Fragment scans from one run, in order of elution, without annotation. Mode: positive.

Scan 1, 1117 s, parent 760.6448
strong (>30%): 463.328 599.433 743.486
medium (5-30%): 183.987 439.359 465.341 573.438 725.480
weak (<5%): 261.141 461.284 489.347 491.288 545.364 571.403

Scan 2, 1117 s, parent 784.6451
strong (>30%): 439.267 767.535
medium (5-30%): 183.956 293.082 311.154 463.396 511.393 623.501
weak (<5%): 197.023 201.075 213.215 227.100 237.010 269.298 283.183 313.138 337.405 487.311 489.329 517.381 519.358 543.442 569.510 597.401 749.685 766.835

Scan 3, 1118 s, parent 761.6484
strong (>30%): 600.443 744.485
medium (5-30%): 183.991 463.354 464.349 574.446 599.499 726.483
weak (<5%): 439.337 440.389 462.313 465.318 466.284 490.298 573.443

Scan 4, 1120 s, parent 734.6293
strong (>30%): 437.309 463.329 573.388 717.418
medium (5-30%): 261.119 435.405 439.312 461.269 465.393 489.322 519.483 547.456 575.579 601.503 699.457
weak (<5%): 183.965 201.035 243.069 317.361 319.372 491.335 718.051

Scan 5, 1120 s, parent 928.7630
strong (>30%): 601.486 629.527 646.605 877.581 910.752 911.748
medium (5-30%): 309.285 337.335 351.320 490.473 572.626 573.510 576.458 597.532 599.529 602.676 603.682 613.393 628.673 630.455 631.171 631.688 645.498 647.556 648.474 655.636 671.421 672.461 840.598 865.576 875.272 875.824 892.733 893.607 909.626 910.161

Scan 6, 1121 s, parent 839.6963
strong (>30%): 597.439 821.591 822.571
medium (5-30%): 337.249 541.341 542.339 543.379 544.381 545.382 546.389 569.419 570.413 571.436 572.437 573.425 595.414 596.466 598.403 599.493 600.494 803.539 804.609
weak (<5%): 335.298 338.199 492.378 493.382 517.364 518.363 519.396 540.320 557.353 567.418 568.410 574.409 583.399 623.401

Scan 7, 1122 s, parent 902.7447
strong (>30%): 601.491 602.475 603.488 604.488 884.570
medium (5-30%): 575.421 599.533 600.554 605.471 619.464 621.435 645.400 851.678 866.602 867.612 883.610 885.554
weak (<5%): 309.236 313.232 339.189 340.273 547.564 571.415 573.479 574.549 595.513 620.548 628.490 629.517 646.525

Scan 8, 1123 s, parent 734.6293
strong (>30%): 437.379 463.313 573.440 717.458
medium (5-30%): 183.852 435.220 439.287 461.498 465.410 491.389 575.380 601.500 699.469
weak (<5%): 201.002 261.315 337.209 489.514 493.263 499.912 519.560 545.450 547.168 549.423

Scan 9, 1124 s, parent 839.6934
strong (>30%): 597.405 821.507 822.516
medium (5-30%): 337.241 541.351 542.403 543.413 544.406 545.420 546.466 569.434 570.413 571.364 572.386 595.475 596.435 598.452 599.485 600.454 803.599 804.544
weak (<5%): 311.218 335.188 338.243 492.316 493.367 517.426 518.420 519.394 540.387 567.413 568.426 573.451 574.372 623.386 737.427

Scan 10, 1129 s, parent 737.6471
strong (>30%): 439.315 440.370 463.281 464.350 576.432
medium (5-30%): 263.042 465.286 466.328 575.492 720.483
weak (<5%): 264.217 438.357 492.221 520.328 548.505

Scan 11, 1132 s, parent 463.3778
strong (>30%): 126.961 134.987 245.136 263.176 319.204
medium (5-30%): 106.965 108.958 118.962 120.943 122.961 130.959 132.947 136.970 144.967 146.982 148.996 150.965 159.013 161.029 163.040 175.047 177.029 185.079 189.043 191.080 201.079 203.086 227.138 235.104 237.123 249.093 257.238 283.184 301.203 335.160 389.321

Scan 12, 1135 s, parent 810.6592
strong (>30%): 465.559 751.630
medium (5-30%): 183.989 235.036 263.227 293.158 313.172 472.144 489.144 526.262 532.345 537.558 573.436 592.801 605.311 624.440 649.247 649.837 751.069 792.609 793.530
weak (<5%): 511.119 548.573 601.446

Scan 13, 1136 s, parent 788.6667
strong (>30%): 183.984 771.531
medium (5-30%): 490.345 491.335 573.330 599.401 600.454 601.458 753.510
weak (<5%): 185.084 466.412 492.365 493.485 517.284 518.443 519.367 545.419 547.556 571.384 770.528

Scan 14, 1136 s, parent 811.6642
strong (>30%): 465.512 466.313 544.501 794.648
medium (5-30%): 184.087 232.814 251.085 311.267 312.336 313.134 335.007 337.268 388.262 392.089 475.564 489.031 490.558 513.706 517.399 543.172 546.137 555.610 568.497 569.630 570.511 573.560 576.546 595.590 597.197 597.719 624.336 650.491 752.467 776.748 793.131 793.787

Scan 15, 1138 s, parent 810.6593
strong (>30%): 465.535 751.279
medium (5-30%): 183.984 222.831 227.086 239.282 293.311 311.378 489.448 491.346 506.511 528.655 537.355 543.437 556.607 571.308 573.547 575.539 597.512 599.594 623.704 630.858 641.429 648.667 793.374 794.006
weak (<5%): 209.044 401.344 569.541

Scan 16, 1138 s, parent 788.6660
strong (>30%): 183.939 771.514
medium (5-30%): 491.313 571.520 573.440 599.442 601.427 753.546
weak (<5%): 490.376 493.438 517.715 519.398 520.516 521.349 545.364 546.426 547.558 577.484 600.458 770.640

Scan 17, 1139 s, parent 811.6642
strong (>30%): 183.953 327.077 465.252 465.938 466.516 555.547 597.297 624.371 752.412 794.396
medium (5-30%): 188.056 209.189 225.206 251.139 267.280 296.746 311.276 312.153 318.146 326.226 489.432 490.158 498.329 512.294 514.349 543.548 546.619 569.430 596.303 598.424 600.554 628.542 650.539 734.384 751.349 775.643

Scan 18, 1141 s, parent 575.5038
strong (>30%): 263.184 313.206 319.198
medium (5-30%): 132.997 134.984 137.056 145.092 146.924 149.040 150.993 159.053 161.016 163.010 170.999 175.071 177.053 189.082 203.182 219.044 221.114 235.055 237.108 239.020 245.149 249.093 265.262 301.217 335.168 339.250 501.446 519.373
weak (<5%): 131.058 187.134 199.150 213.146 311.248

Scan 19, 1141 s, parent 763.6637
strong (>30%): 463.370 464.337 465.310 466.406 601.531 602.454 746.495
medium (5-30%): 184.070 490.221 491.364 492.330 546.362 548.484 573.421 574.461 575.576 576.496 728.471 745.449
weak (<5%): 263.151 440.417 441.455 489.282 493.359 494.379 518.367 519.351 520.443 545.520 547.372

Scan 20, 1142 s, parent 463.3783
strong (>30%): 126.938 245.133 263.127 319.226
medium (5-30%): 106.963 108.954 118.938 120.945 122.958 130.970 132.939 134.968 137.028 144.975 146.992 149.011 151.025 160.995 163.005 172.994 175.040 177.031 185.147 189.048 191.041 199.097 201.026 203.037 227.078 237.152 249.195 257.162 283.159 301.232 311.170 389.268

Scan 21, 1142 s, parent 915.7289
strong (>30%): 569.397 570.419 898.551
medium (5-30%): 311.182 312.286 335.371 337.196 338.372 593.478 594.465 595.452 596.347 598.607 617.497 618.345 619.357 620.302 621.386 622.579 635.439 646.502 647.454 648.574 880.619 897.519
weak (<5%): 241.240 285.134 293.260 309.031 317.294 336.240 526.534 571.381 637.498 644.430 645.445

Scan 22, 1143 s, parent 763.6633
strong (>30%): 463.370 464.342 465.318 466.348 602.438 746.524
medium (5-30%): 183.984 490.340 491.309 492.357 546.387 548.406 573.445 574.478 576.386 601.512 728.478 745.880
weak (<5%): 263.211 489.415 494.442 519.502 520.511 545.555 547.310 575.385

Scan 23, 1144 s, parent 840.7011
strong (>30%): 598.451 822.571 823.507
medium (5-30%): 337.264 541.413 542.367 543.393 544.416 545.431 546.420 570.428 571.412 572.405 573.471 574.443 596.515 597.478 599.463 600.442 804.550 805.564
weak (<5%): 338.239 494.433 517.414 518.438 519.371 520.415 568.375 569.405 595.442 601.402 624.391

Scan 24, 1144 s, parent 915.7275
strong (>30%): 569.431 570.379 596.370 898.703
medium (5-30%): 283.081 293.039 309.246 311.172 312.095 317.340 335.198 336.246 337.152 338.291 571.357 572.251 593.450 594.387 595.343 597.531 598.437 617.257 618.402 619.442 620.476 621.356 622.515 633.428 635.463 646.394 647.502 648.443 880.690 897.671
weak (<5%): 307.097 650.642

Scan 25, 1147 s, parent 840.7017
strong (>30%): 598.505 822.590 823.537
medium (5-30%): 337.248 518.388 541.386 542.394 543.399 544.433 545.408 546.374 569.485 570.417 571.499 572.459 573.407 574.416 596.360 597.449 599.490 600.467 601.494 804.556 805.552
weak (<5%): 317.132 338.255 494.380 517.348 519.411 520.359 547.358 568.436 575.534 595.432 624.462 821.978

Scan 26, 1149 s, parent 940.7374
strong (>30%): 595.345 647.464 923.731
medium (5-30%): 265.328 267.272 293.245 311.173 333.163 335.184 337.081 597.351 619.378 621.426 645.416 657.373
weak (<5%): 259.291 269.077 277.348 289.141 291.217 307.208 309.182 361.146 368.421 383.224 469.281 525.405 594.353 635.511 643.098 643.677 663.704 686.861 701.426 813.468 853.593

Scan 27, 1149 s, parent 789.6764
strong (>30%): 183.971 772.549
medium (5-30%): 491.342 492.338 518.439 572.402 573.409 574.462 599.392 600.475 602.453 754.606 771.597
weak (<5%): 184.999 489.353 490.370 493.342 494.359 517.339 519.396 520.366 533.312 545.384 546.445 548.459 571.523 601.520

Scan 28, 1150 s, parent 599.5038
strong (>30%): 263.137 313.212 317.186 319.183 337.217 339.214
medium (5-30%): 144.970 146.988 149.071 157.059 158.996 161.036 163.016 171.047 173.147 175.015 177.086 184.989 189.007 191.057 199.065 201.053 203.086 235.079 243.097 245.163 249.022 261.250 301.138 318.163 335.147 338.266 507.408 525.406 543.409 581.483

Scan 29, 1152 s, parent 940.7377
strong (>30%): 595.381 647.415 923.537
medium (5-30%): 293.238 295.094 311.212 331.406 335.349 337.369 597.359 621.256 643.504 645.310
weak (<5%): 291.140 302.079 313.142 315.349 323.268 349.070 369.426 593.539 615.748 618.705 619.305 644.732 657.783 660.545 663.516 670.479 686.574 761.237 801.507 812.260 855.512 895.919 905.618

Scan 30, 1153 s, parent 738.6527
strong (>30%): 440.346 441.336 464.350 465.335 576.477 577.428
medium (5-30%): 439.337 463.346 466.348 467.374 575.495 721.428
weak (<5%): 263.168 264.176 438.347 492.369 493.406 520.449 521.378 549.461 703.439

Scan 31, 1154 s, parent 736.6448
strong (>30%): 439.283 463.322 575.460
medium (5-30%): 263.144 437.289 465.329 719.358
weak (<5%): 245.042 491.375 519.367 547.326 576.016

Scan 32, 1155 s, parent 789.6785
strong (>30%): 772.546
medium (5-30%): 183.945 185.003 491.307 492.445 517.756 520.515 573.368 574.404 599.433 600.464 754.595
weak (<5%): 489.353 490.234 493.360 494.358 518.545 546.422 548.304 572.411 601.420 602.552 628.569

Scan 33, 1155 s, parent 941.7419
strong (>30%): 595.345 596.401 924.608
medium (5-30%): 309.140 311.150 335.250 336.041 337.257 338.148 598.372 619.360 620.373 621.335 622.336 643.493 644.381 645.480 646.436 647.460 648.438 906.555 923.540
weak (<5%): 235.114 241.237 265.195 267.193 293.266 294.198 312.303 317.314 594.314 597.429 661.493 672.269 685.647 868.846

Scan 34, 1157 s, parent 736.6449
strong (>30%): 439.323 463.345 575.415
medium (5-30%): 263.143 437.305 465.429 719.403
weak (<5%): 491.501 547.500

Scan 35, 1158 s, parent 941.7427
strong (>30%): 595.415 596.404 924.555
medium (5-30%): 243.301 293.240 311.228 335.213 336.114 337.228 338.235 597.319 598.472 621.381 622.406 644.391 645.400 646.457 647.501 648.438 906.548 923.565
weak (<5%): 227.063 241.140 265.114 291.120 312.294 319.121 333.339 385.216 594.372 620.566 643.227 659.334 661.400 685.492 896.643

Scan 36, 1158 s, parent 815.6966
strong (>30%): 599.455 797.605 798.585
medium (5-30%): 517.341 518.411 519.473 520.446 545.404 546.387 571.435 572.473 573.469 574.433 597.495 598.489 600.499 779.503 780.541
weak (<5%): 183.966 337.244 468.340 515.357 516.332 543.405 544.418 547.384 548.409 575.413 601.435

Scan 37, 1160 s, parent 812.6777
strong (>30%): 597.343 795.521
medium (5-30%): 467.330 491.382 515.384 517.339 519.488 541.505 545.487 569.450 571.431 573.422 599.393 777.562 795.003
weak (<5%): 183.928 311.192 493.530 518.987 523.247 539.486 543.485 547.404 595.441 623.582 625.638

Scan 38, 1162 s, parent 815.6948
strong (>30%): 798.507
medium (5-30%): 517.404 518.378 520.405 572.449 573.434 574.478 597.490 598.470 599.489 600.456 780.536 797.630
weak (<5%): 516.335 519.425 543.452 544.393 545.403 546.392 571.365

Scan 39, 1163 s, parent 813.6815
strong (>30%): 796.523
medium (5-30%): 214.021 318.324 467.439 468.342 478.440 491.043 518.375 540.373 541.102 542.573 544.190 546.392 557.539 568.518 572.466 573.355 574.419 596.330 598.522 599.495 600.704 661.638 795.729
weak (<5%): 241.219 457.284 513.888 520.568 532.523 541.630 569.322 570.502 586.431 625.497 643.502 778.780

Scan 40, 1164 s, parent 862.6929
strong (>30%): 311.243 337.094 376.192 507.232 517.342 519.304 595.432 599.513 617.154 621.289 623.492 665.732 789.552 827.675 845.646
medium (5-30%): 229.162 258.898 261.190 273.287 285.284 313.349 317.383 425.464 438.375 535.431 541.432 543.336 544.155 565.023 567.461 569.160 586.617 597.357 614.787 771.536 845.033

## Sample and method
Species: Mus musculus
MS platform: LTQ-FT Thermo Scientific
Material: hepatocyte lipid droplets
Genotype: wild type
Method: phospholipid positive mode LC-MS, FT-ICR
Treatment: fasted, normal chow diet
Title: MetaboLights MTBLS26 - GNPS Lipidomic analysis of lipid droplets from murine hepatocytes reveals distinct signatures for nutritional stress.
